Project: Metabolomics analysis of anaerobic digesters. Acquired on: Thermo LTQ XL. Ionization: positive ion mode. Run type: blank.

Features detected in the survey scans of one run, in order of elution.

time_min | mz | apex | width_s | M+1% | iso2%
12.19 | 277.104 | 9.4e3 | 7 | - | -
12.19 | 59.062 | 6.0e3 | 10 | - | -
12.22 | 123.091 | 2.8e5 | 4 | - | -
12.22 | 269.100 | 1.3e4 | 70 | - | -
12.22 | 286.183 | 1.0e4 | 15 | - | -
12.22 | 286.044 | 1.0e4 | 30 | - | -
12.23 | 77.071 | 1.6e4 | 16 | - | -
12.23 | 146.099 | 8.8e3 | 11 | - | -
12.23 | 193.144 | 8.0e3 | 18 | - | -
12.23 | 56.049 | 5.4e3 | 4 | - | -
12.25 | 286.122 | 4.6e4 | 15 | - | -
12.25 | 60.045 | 6.3e3 | 4 | - | -
12.26 | 328.064 | 8.7e3 | 24 | - | -
12.26 | 166.115 | 7.5e3 | 12 | - | -
12.26 | 372.347 | 6.3e3 | 13 | - | -
12.28 | 309.099 | 1.7e4 | 21 | - | -
12.28 | 302.305 | 8.5e3 | 16 | - | -
12.29 | 164.106 | 4.6e4 | 4 | - | -
12.29 | 284.085 | 1.0e4 | 9 | - | -
12.29 | 193.142 | 9.3e3 | 37 | - | -
12.31 | 326.067 | 1.1e5 | 19 | - | -
12.31 | 164.171 | 1.6e4 | 60 | - | -
12.31 | 467.123 | 1.2e4 | 12 | - | -
12.31 | 200.026 | 1.2e4 | 7 | - | -
12.31 | 568.332 | 1.1e4 | 5 | - | -
12.31 | 268.082 | 9.0e3 | 9 | - | -
12.31 | 411.321 | 8.3e3 | 17 | - | -
12.31 | 365.157 | 7.7e3 | 18 | - | -
12.32 | 286.128 | 2.2e4 | 22 | - | -
12.32 | 214.083 | 1.8e4 | 23 | - | -
12.32 | 131.162 | 1.5e4 | 8 | - | -
12.32 | 610.177 | 1.5e4 | 41 | - | -
12.32 | 286.136 | 1.4e4 | 27 | - | -
12.32 | 164.080 | 1.3e4 | 32 | - | -
12.32 | 467.621 | 1.2e4 | 13 | - | -
12.32 | 204.016 | 1.2e4 | 12 | - | -
12.32 | 286.083 | 1.2e4 | 8 | - | -
12.32 | 164.122 | 9.1e3 | 13 | - | -
12.34 | 286.130 | 1.6e4 | 6 | - | -
12.34 | 94.929 | 8.9e3 | 30 | - | -
12.34 | 277.105 | 8.5e3 | 14 | - | -
12.34 | 114.893 | 5.0e3 | 5 | - | -
12.35 | 164.123 | 6.6e3 | 12 | - | -
12.37 | 288.117 | 3.7e4 | 37 | - | -
12.37 | 281.189 | 7.6e3 | 9 | - | -
12.38 | 123.091 | 3.5e5 | 12 | - | -
12.38 | 242.088 | 1.9e4 | 7 | - | -
12.38 | 241.049 | 1.3e4 | 4 | - | -
12.38 | 553.208 | 1.2e4 | 23 | - | -
12.40 | 114.091 | 1.7e4 | 31 | - | -
12.40 | 571.222 | 9.8e3 | 12 | - | -
12.40 | 124.086 | 9.0e3 | 29 | - | -
12.43 | 105.042 | 1.0e4 | 44 | - | -
12.43 | 436.253 | 8.1e3 | 10 | - | -
12.44 | 194.639 | 7.6e3 | 16 | - | -
12.46 | 286.107 | 5.5e4 | 34 | - | -
12.46 | 507.328 | 1.1e4 | 18 | - | -
12.46 | 96.921 | 9.4e3 | 12 | - | -
12.46 | 327.067 | 7.3e3 | 11 | - | -
12.47 | 164.106 | 4.7e4 | 4 | - | -
12.47 | 286.099 | 2.0e4 | 13 | - | -
12.47 | 611.354 | 1.1e4 | 16 | - | -
12.47 | 199.180 | 1.0e4 | 20 | - | -
12.49 | 286.129 | 1.9e4 | 10 | - | -
12.49 | 224.128 | 8.5e3 | 10 | - | -
12.50 | 365.157 | 7.9e3 | 8 | - | -
12.50 | 59.047 | 5.2e3 | 13 | - | -
12.52 | 164.112 | 7.1e4 | 21 | - | -
12.52 | 286.122 | 4.0e4 | 5 | - | -
12.52 | 455.347 | 1.6e4 | 41 | - | -
12.52 | 278.955 | 1.5e4 | 25 | - | -
12.52 | 524.305 | 1.4e4 | 39 | - | -
12.53 | 164.106 | 7.2e4 | 14 | - | -
12.53 | 59.059 | 2.9e4 | 8 | - | -
12.53 | 167.110 | 7.4e3 | 15 | - | -
12.55 | 193.144 | 1.3e4 | 7 | - | -
12.55 | 321.131 | 9.3e3 | 44 | - | -
12.55 | 372.347 | 8.0e3 | 8 | - | -
12.55 | 195.122 | 6.3e3 | 6 | - | -
12.55 | 60.349 | 6.0e3 | 8 | - | -
12.56 | 326.067 | 8.9e4 | 27 | - | -
12.56 | 571.220 | 1.3e4 | 18 | - | -
12.56 | 270.093 | 1.0e4 | 17 | - | -
12.56 | 290.106 | 9.6e3 | 13 | - | -
12.58 | 123.091 | 3.5e5 | 8 | - | -
12.58 | 268.098 | 2.3e4 | 6 | - | -
12.58 | 286.131 | 1.6e4 | 12 | - | -
12.58 | 553.208 | 1.4e4 | 4 | - | -
12.59 | 204.016 | 8.3e3 | 7 | - | -
12.59 | 198.950 | 7.8e3 | 15 | - | -
12.59 | 241.528 | 6.7e3 | 10 | - | -
12.61 | 324.062 | 1.7e4 | 12 | - | -
12.61 | 281.189 | 7.4e3 | 13 | - | -
12.62 | 436.254 | 6.1e3 | 4 | - | -
12.63 | 364.091 | 4.7e4 | 115 | - | -
12.63 | 302.305 | 1.2e4 | 4 | - | -
12.63 | 165.116 | 1.1e4 | 40 | - | -
12.63 | 546.399 | 1.0e4 | 24 | - | -
12.63 | 136.941 | 9.3e3 | 10 | - | -
12.63 | 237.978 | 7.2e3 | 9 | - | -
12.65 | 104.107 | 1.7e4 | 29 | - | -
12.66 | 263.178 | 1.1e4 | 6 | - | -
12.66 | 130.059 | 8.2e3 | 7 | - | -
12.66 | 503.377 | 6.5e3 | 11 | - | -
12.68 | 146.093 | 2.1e4 | 11 | - | -
12.68 | 214.083 | 1.2e4 | 40 | - | -
12.68 | 124.087 | 9.1e3 | 8 | - | -
12.68 | 568.331 | 7.9e3 | 18 | - | -
12.69 | 391.284 | 1.1e4 | 16 | - | -
12.69 | 391.224 | 1.0e4 | 16 | - | -
12.69 | 327.071 | 6.5e3 | 12 | - | -
12.71 | 192.141 | 1.1e5 | 194 | 11 | -
12.71 | 124.094 | 1.4e4 | 14 | - | -
12.71 | 240.999 | 1.1e4 | 26 | - | -
12.71 | 507.328 | 8.5e3 | 4 | - | -
12.72 | 553.207 | 8.5e3 | 6 | - | -
12.74 | 326.067 | 7.1e4 | 25 | - | -
12.74 | 287.121 | 1.2e4 | 8 | - | -
12.74 | 77.004 | 7.9e3 | 11 | - | -
12.75 | 59.061 | 2.7e4 | 8 | - | -
12.75 | 414.321 | 2.2e4 | 6 | - | -
12.75 | 286.100 | 2.1e4 | 21 | - | -
12.75 | 286.126 | 1.7e4 | 14 | - | -
12.75 | 234.917 | 1.1e4 | 12 | - | -
12.75 | 213.934 | 7.1e3 | 10 | - | -
12.77 | 269.101 | 1.9e4 | 6 | - | -
12.77 | 611.355 | 1.0e4 | 15 | - | -
12.77 | 199.180 | 9.6e3 | 12 | - | -
12.78 | 204.141 | 2.6e4 | 45 | - | -
12.78 | 436.253 | 5.9e3 | 4 | - | -
12.80 | 60.349 | 5.7e3 | 7 | - | -
12.81 | 463.302 | 1.6e4 | 23 | - | -
12.81 | 166.116 | 8.6e3 | 17 | - | -
12.81 | 263.178 | 6.4e3 | 12 | - | -
12.83 | 123.091 | 3.4e5 | 4 | - | -
12.83 | 146.094 | 2.0e4 | 10 | - | -
12.83 | 158.984 | 9.8e3 | 83 | - | -
12.84 | 277.104 | 1.1e4 | 17 | - | -
12.84 | 144.982 | 7.0e3 | 4 | - | -
12.86 | 286.106 | 3.5e4 | 23 | - | -
12.86 | 77.071 | 1.7e4 | 26 | - | -
12.86 | 98.975 | 1.0e4 | 37 | - | -
12.86 | 83.060 | 7.5e3 | 15 | - | -
12.86 | 525.866 | 6.3e3 | 13 | - | -
12.86 | 220.021 | 6.1e3 | 8 | - | -
12.87 | 165.109 | 2.2e5 | 35 | 7 | -
12.87 | 178.125 | 5.3e4 | 138 | - | -
12.87 | 268.097 | 4.2e4 | 12 | - | -
12.87 | 286.093 | 1.0e4 | 6 | - | -
12.87 | 240.999 | 7.7e3 | 22 | - | -
12.87 | 233.078 | 7.3e3 | 15 | - | -
12.89 | 112.895 | 4.2e4 | 14 | - | -
12.89 | 286.123 | 3.1e4 | 13 | - | -
12.89 | 224.128 | 1.1e4 | 26 | - | -
12.89 | 243.287 | 6.7e3 | 8 | - | -
12.90 | 324.063 | 2.3e4 | 6 | - | -
12.90 | 59.061 | 2.2e4 | 5 | - | -
12.92 | 286.129 | 1.7e4 | 13 | - | -
12.95 | 200.026 | 8.4e3 | 15 | - | -
12.96 | 372.347 | 1.0e4 | 10 | - | -
12.96 | 274.273 | 8.9e3 | 11 | - | -
12.96 | 60.045 | 8.2e3 | 8 | - | -
12.96 | 507.328 | 7.4e3 | 11 | - | -
12.96 | 241.528 | 6.3e3 | 5 | - | -
12.98 | 524.305 | 1.3e4 | 35 | - | -
12.99 | 104.992 | 9.0e3 | 14 | - | -
12.99 | 266.157 | 7.0e3 | 9 | - | -
12.99 | 406.202 | 6.3e3 | 13 | - | -
13.01 | 398.002 | 1.8e4 | 38 | - | -
13.01 | 302.305 | 1.1e4 | 15 | - | -
13.02 | 136.940 | 3.0e5 | 24 | - | -
13.02 | 165.109 | 2.7e5 | 9 | - | -
13.02 | 402.047 | 1.7e4 | 22 | - | -
13.02 | 164.094 | 1.1e4 | 24 | - | -
13.02 | 546.399 | 1.1e4 | 23 | - | -
13.02 | 194.639 | 8.6e3 | 34 | - | -
13.04 | 269.101 | 9.2e3 | 16 | - | -
13.05 | 74.096 | 1.6e5 | 95 | - | -
13.05 | 114.893 | 7.4e3 | 4 | - | -
13.05 | 199.180 | 7.2e3 | 5 | - | -
13.05 | 100.112 | 4.6e3 | 6 | - | -
13.07 | 268.096 | 2.3e4 | 6 | - | -
13.08 | 268.103 | 3.3e4 | 27 | - | -
13.08 | 104.107 | 1.5e4 | 12 | - | -
13.08 | 131.162 | 1.4e4 | 14 | - | -
13.08 | 324.078 | 1.4e4 | 16 | - | -
13.08 | 391.284 | 1.1e4 | 17 | - | -
13.08 | 147.097 | 7.5e3 | 8 | - | -
13.08 | 411.321 | 7.3e3 | 6 | - | -
13.10 | 325.073 | 7.3e4 | 29 | - | -
13.10 | 288.119 | 2.0e4 | 6 | - | -
13.10 | 60.045 | 1.2e4 | 6 | - | -
13.10 | 243.287 | 8.4e3 | 10 | - | -
13.13 | 94.929 | 8.4e3 | 9 | - | -
13.13 | 284.085 | 8.4e3 | 13 | - | -
13.14 | 165.109 | 2.7e5 | 4 | - | -
13.14 | 96.921 | 9.0e3 | 13 | - | -
13.14 | 255.989 | 6.6e3 | 7 | - | -
13.16 | 114.892 | 1.5e4 | 24 | - | -
13.17 | 166.106 | 1.4e5 | 78 | 8 | -
13.17 | 479.276 | 5.2e4 | 75 | - | -
13.17 | 286.120 | 3.2e4 | 24 | - | -
13.17 | 286.107 | 3.0e4 | 7 | - | -
13.17 | 286.129 | 1.4e4 | 22 | - | -
13.17 | 286.099 | 1.2e4 | 7 | - | -
13.18 | 435.250 | 3.4e4 | 29 | 25 | -
13.18 | 365.157 | 9.7e3 | 18 | - | -
13.18 | 193.144 | 8.4e3 | 18 | - | -
13.18 | 213.934 | 7.0e3 | 11 | - | -
13.20 | 140.001 | 1.4e5 | 8 | - | -
13.20 | 326.066 | 5.1e4 | 15 | - | -
13.20 | 150.094 | 1.9e4 | 37 | - | -
13.20 | 391.224 | 1.3e4 | 11 | - | -
13.20 | 168.122 | 1.0e4 | 41 | - | -
13.20 | 345.170 | 9.1e3 | 11 | - | -
13.20 | 60.349 | 5.9e3 | 8 | - | -
13.21 | 268.097 | 3.7e4 | 12 | - | -
13.21 | 114.091 | 1.6e4 | 14 | - | -
13.21 | 302.305 | 9.8e3 | 6 | - | -
13.21 | 466.623 | 8.8e3 | 6 | - | -
13.23 | 286.125 | 2.2e4 | 21 | - | -
13.23 | 279.158 | 1.9e4 | 26 | - | -
13.23 | 243.287 | 1.0e4 | 14 | - | -
13.23 | 207.158 | 9.9e3 | 11 | - | -
13.23 | 287.121 | 7.2e3 | 10 | - | -
13.23 | 98.000 | 5.6e3 | 7 | - | -
13.26 | 60.063 | 2.5e4 | 16 | - | -
13.26 | 327.071 | 8.4e3 | 5 | - | -
13.26 | 59.062 | 7.9e3 | 6 | - | -
13.27 | 274.273 | 8.9e3 | 7 | - | -
13.30 | 326.068 | 4.1e4 | 22 | - | -
13.30 | 458.347 | 2.1e4 | 86 | - | -
13.30 | 507.329 | 1.4e4 | 8 | - | -
13.30 | 224.128 | 1.1e4 | 8 | - | -
13.30 | 270.093 | 8.9e3 | 6 | - | -
13.32 | 114.893 | 1.5e4 | 5 | - | -
13.32 | 165.115 | 1.5e4 | 37 | - | -
13.32 | 546.399 | 1.1e4 | 32 | - | -
13.32 | 263.178 | 9.6e3 | 29 | - | -
13.32 | 324.060 | 8.4e3 | 6 | - | -
13.32 | 436.253 | 7.5e3 | 5 | - | -
13.33 | 140.001 | 2.0e5 | 12 | - | -
13.33 | 130.158 | 1.2e5 | 461 | - | -
13.33 | 98.975 | 1.0e4 | 16 | - | -
13.33 | 285.973 | 6.6e3 | 12 | - | -
13.35 | 59.061 | 2.0e4 | 16 | - | -
13.35 | 184.045 | 8.9e3 | 13 | - | -
13.35 | 321.131 | 8.3e3 | 17 | - | -
13.36 | 449.216 | 2.1e4 | 29 | - | -
13.36 | 200.026 | 1.7e4 | 9 | - | -
13.36 | 309.098 | 1.2e4 | 35 | - | -
13.36 | 222.004 | 1.0e4 | 18 | - | -
13.36 | 269.101 | 7.8e3 | 5 | - | -
13.36 | 372.347 | 7.7e3 | 12 | - | -
13.38 | 60.057 | 9.3e3 | 30 | - | -
13.38 | 82.970 | 9.2e3 | 58 | - | -
13.38 | 149.116 | 6.1e3 | 6 | - | -
13.39 | 64.015 | 2.0e5 | 73 | - | -
13.39 | 164.106 | 9.8e4 | 17 | - | -
13.39 | 120.966 | 2.5e4 | 8 | - | -
13.39 | 286.129 | 8.6e3 | 7 | - | -
13.41 | 302.305 | 1.1e4 | 15 | - | -
13.41 | 399.998 | 7.3e3 | 8 | - | -
13.44 | 136.940 | 2.9e5 | 16 | - | -
13.44 | 88.075 | 1.2e5 | 338 | - | -
13.44 | 611.355 | 1.3e4 | 29 | - | -
13.45 | 286.108 | 3.2e4 | 4 | - | -
13.45 | 286.122 | 3.1e4 | 9 | - | -
13.45 | 60.045 | 1.1e4 | 15 | - | -
13.45 | 436.254 | 9.1e3 | 17 | - | -
13.47 | 112.895 | 2.9e4 | 29 | - | -
13.47 | 158.984 | 1.1e4 | 34 | - | -
13.48 | 165.109 | 3.1e5 | 21 | - | -
13.48 | 166.106 | 2.1e5 | 126 | - | -
13.48 | 178.125 | 4.3e4 | 27 | - | -
13.48 | 98.000 | 7.4e3 | 5 | - | -
13.48 | 507.327 | 7.3e3 | 8 | - | -
13.50 | 196.952 | 1.6e5 | 18 | - | -
13.50 | 59.073 | 8.1e3 | 54 | - | -
13.50 | 100.112 | 7.4e3 | 9 | - | -
13.50 | 406.202 | 7.0e3 | 7 | - | -
13.50 | 311.095 | 5.7e3 | 7 | - | -
13.51 | 181.028 | 1.7e5 | 29 | - | -
13.51 | 193.144 | 9.3e3 | 7 | - | -
13.51 | 345.171 | 7.6e3 | 4 | - | -
13.53 | 164.049 | 1.9e4 | 77 | - | -
13.53 | 164.122 | 1.2e4 | 16 | - | -
13.53 | 207.159 | 7.9e3 | 12 | - | -
13.54 | 98.974 | 2.5e4 | 7 | - | -
13.54 | 234.917 | 6.1e3 | 9 | - | -
13.56 | 164.106 | 7.9e4 | 14 | - | -
13.56 | 200.018 | 3.6e4 | 8 | - | -
13.56 | 200.027 | 2.8e4 | 9 | - | -
13.57 | 183.047 | 3.8e4 | 12 | - | -
13.57 | 200.013 | 1.8e4 | 13 | - | -
13.57 | 104.107 | 1.8e4 | 19 | - | -
13.57 | 320.522 | 1.8e4 | 6 | - | -
13.57 | 200.042 | 1.6e4 | 8 | - | -
13.57 | 200.032 | 1.5e4 | 7 | - | -
13.57 | 284.084 | 9.9e3 | 25 | - | -
13.57 | 261.047 | 9.4e3 | 6 | - | -
13.57 | 260.957 | 6.7e3 | 10 | - | -
13.59 | 158.012 | 3.0e5 | 20 | - | -
13.59 | 98.975 | 5.5e4 | 10 | - | -
13.59 | 305.087 | 1.4e4 | 7 | - | -
13.59 | 324.061 | 1.2e4 | 39 | - | -
13.59 | 200.945 | 9.9e3 | 8 | - | -
13.59 | 365.157 | 7.3e3 | 9 | - | -
13.60 | 268.097 | 3.4e4 | 28 | - | -
13.60 | 325.072 | 3.3e4 | 27 | - | -
13.60 | 164.119 | 2.0e4 | 5 | - | -
13.60 | 146.093 | 1.9e4 | 13 | - | -
13.60 | 90.525 | 1.2e4 | 13 | - | -
13.60 | 177.006 | 1.2e4 | 12 | - | -
13.60 | 301.983 | 1.1e4 | 4 | - | -
13.62 | 201.020 | 1.2e4 | 5 | - | -
13.62 | 192.544 | 1.1e4 | 21 | - | -
13.62 | 512.929 | 1.1e4 | 28 | - | -
13.62 | 330.897 | 9.7e3 | 5 | - | -
13.63 | 384.082 | 4.2e4 | 12 | - | -
13.63 | 268.103 | 2.1e4 | 18 | - | -
13.63 | 198.483 | 1.1e4 | 9 | - | -
13.65 | 198.950 | 2.3e4 | 42 | - | -
13.65 | 146.094 | 2.1e4 | 21 | - | -
13.65 | 139.992 | 1.3e4 | 15 | - | -
13.65 | 290.512 | 1.1e4 | 10 | - | -
13.65 | 158.980 | 1.1e4 | 9 | - | -
13.65 | 296.927 | 9.9e3 | 12 | - | -
13.66 | 81.520 | 1.8e4 | 17 | - | -
13.66 | 208.557 | 1.7e4 | 11 | - | -
13.66 | 232.929 | 8.8e3 | 12 | - | -
13.68 | 326.073 | 7.0e3 | 12 | - | -
13.69 | 200.031 | 1.4e4 | 20 | - | -
13.69 | 257.968 | 1.2e4 | 13 | - | -
13.69 | 320.978 | 1.2e4 | 11 | - | -
13.69 | 83.060 | 8.6e3 | 26 | - | -
13.71 | 222.004 | 1.7e4 | 18 | - | -
13.72 | 256.948 | 1.3e4 | 13 | - | -
13.72 | 166.116 | 8.5e3 | 6 | - | -
13.72 | 402.046 | 5.7e3 | 5 | - | -
13.73 | 262.041 | 2.1e4 | 15 | - | -
13.73 | 199.941 | 1.0e4 | 17 | - | -
13.73 | 164.127 | 7.6e3 | 6 | - | -
13.75 | 164.103 | 3.1e4 | 13 | - | -
13.76 | 114.091 | 1.6e4 | 20 | - | -
13.76 | 192.052 | 9.3e3 | 19 | - | -
13.78 | 183.047 | 4.0e4 | 16 | - | -
13.78 | 158.984 | 2.6e4 | 10 | - | -
13.78 | 307.488 | 1.7e4 | 17 | - | -
13.78 | 164.120 | 1.6e4 | 4 | - | -
13.78 | 288.117 | 1.3e4 | 23 | - | -
13.78 | 117.113 | 1.1e4 | 9 | - | -
13.78 | 256.946 | 9.9e3 | 20 | - | -
13.78 | 261.047 | 9.1e3 | 7 | - | -
13.78 | 162.989 | 9.0e3 | 12 | - | -
13.79 | 164.079 | 2.2e4 | 27 | - | -
13.79 | 138.938 | 1.7e4 | 16 | - | -
13.79 | 267.172 | 1.1e4 | 5 | - | -
13.79 | 243.287 | 1.1e4 | 27 | - | -
13.79 | 159.015 | 7.4e3 | 12 | - | -
13.79 | 200.009 | 6.9e3 | 9 | - | -
13.81 | 164.106 | 7.6e4 | 10 | - | -
13.81 | 191.022 | 1.1e4 | 54 | - | -
13.82 | 143.994 | 1.3e4 | 29 | - | -
13.82 | 200.015 | 1.2e4 | 47 | - | -
13.82 | 185.021 | 1.0e4 | 17 | - | -
13.82 | 98.965 | 7.6e3 | 19 | - | -
13.84 | 166.112 | 1.9e4 | 46 | - | -
13.85 | 164.094 | 9.3e3 | 5 | - | -
13.85 | 200.945 | 8.0e3 | 8 | - | -
13.87 | 326.067 | 2.6e4 | 21 | - | -
13.87 | 212.086 | 1.1e4 | 44 | - | -
13.87 | 301.983 | 1.1e4 | 12 | - | -
13.87 | 259.060 | 8.2e3 | 6 | - | -
13.88 | 165.109 | 3.2e5 | 41 | - | -
13.88 | 257.967 | 9.7e3 | 12 | - | -
13.88 | 436.253 | 9.3e3 | 5 | - | -
13.88 | 222.151 | 8.0e3 | 11 | - | -
13.88 | 139.986 | 8.0e3 | 11 | - | -
13.90 | 61.047 | 1.7e4 | 54 | - | -
13.90 | 199.982 | 9.8e3 | 8 | - | -
13.91 | 155.154 | 8.8e3 | 24 | - | -
13.93 | 120.966 | 2.1e4 | 28 | - | -
13.93 | 158.986 | 1.8e4 | 12 | - | -
13.94 | 164.107 | 1.1e5 | 6 | - | -
13.94 | 200.019 | 5.3e4 | 12 | - | -
13.94 | 286.108 | 2.7e4 | 20 | - | -
13.94 | 165.115 | 2.0e4 | 14 | - | -
13.94 | 112.895 | 1.9e4 | 14 | - | -
13.94 | 199.001 | 1.7e4 | 15 | - | -
13.96 | 158.012 | 2.4e5 | 11 | - | -
13.96 | 101.071 | 4.7e4 | 5 | - | -
13.96 | 546.399 | 1.0e4 | 13 | - | -
13.96 | 105.042 | 9.3e3 | 20 | - | -
13.97 | 164.122 | 1.5e4 | 19 | - | -
13.97 | 219.021 | 9.4e3 | 6 | - | -
13.97 | 98.974 | 8.4e3 | 12 | - | -
13.99 | 117.113 | 1.1e4 | 16 | - | -
13.99 | 164.125 | 1.1e4 | 13 | - | -
13.99 | 164.126 | 9.2e3 | 10 | - | -
